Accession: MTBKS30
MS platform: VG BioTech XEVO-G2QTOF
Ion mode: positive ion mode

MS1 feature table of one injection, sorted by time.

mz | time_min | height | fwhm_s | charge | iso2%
602.241 | 3.86 | 8.7e2 | 3 | - | -
1093.387 | 3.86 | 6.4e2 | 2 | - | -
1112.444 | 3.86 | 6.1e2 | 2 | - | -
1003.308 | 3.86 | 4.6e2 | 1 | - | -
1034.376 | 3.86 | 4.3e2 | 1 | - | -
623.288 | 3.86 | 8.2e2 | 1 | - | -
621.275 | 3.86 | 6.0e2 | 1 | - | -
835.269 | 3.87 | 4.2e2 | 1 | - | -
1034.422 | 3.87 | 7.3e2 | 1 | 1 | -
623.255 | 3.87 | 6.3e2 | 1 | - | -
1002.317 | 3.87 | 6.0e2 | 2 | - | -
1112.428 | 3.87 | 5.9e2 | 1 | 1 | -
226.174 | 3.87 | 4.9e2 | 1 | - | -
793.253 | 3.87 | 4.5e2 | 0 | - | -
182.983 | 3.87 | 4.2e2 | 1 | - | -
1044.406 | 3.87 | 8.9e2 | 1 | - | -
624.265 | 3.87 | 5.6e2 | 1 | - | -
573.262 | 3.87 | 6.1e2 | 1 | - | -
1267.461 | 3.87 | 4.9e2 | 1 | - | -
834.264 | 3.88 | 1.1e3 | 3 | - | -
604.255 | 3.88 | 7.5e2 | 2 | - | -
834.296 | 3.88 | 6.9e2 | 3 | - | -
649.133 | 3.88 | 4.4e2 | 1 | - | -
1034.386 | 3.88 | 6.8e2 | 1 | - | -
1298.433 | 3.89 | 1.1e3 | 1 | - | -
835.281 | 3.89 | 7.6e2 | 3 | - | -
1034.405 | 3.89 | 1.1e3 | 3 | - | -
604.261 | 3.89 | 6.1e2 | 1 | - | -
1103.415 | 3.89 | 5.3e2 | 2 | - | -
1035.387 | 3.89 | 4.5e2 | 1 | - | -
1299.444 | 3.89 | 4.9e2 | 1 | 1 | -
620.273 | 3.89 | 6.1e2 | 1 | 1 | -
1002.318 | 3.90 | 6.5e2 | 1 | - | -
1298.410 | 3.90 | 1.0e3 | 1 | - | -
968.348 | 3.90 | 9.8e2 | 1 | - | -
780.270 | 3.90 | 6.0e2 | 2 | - | -
1036.405 | 3.90 | 5.1e2 | 0 | - | -
1258.372 | 3.91 | 6.7e2 | 1 | 1 | -
315.149 | 3.91 | 5.2e2 | 1 | - | -
1018.344 | 3.91 | 1.1e3 | 1 | - | -
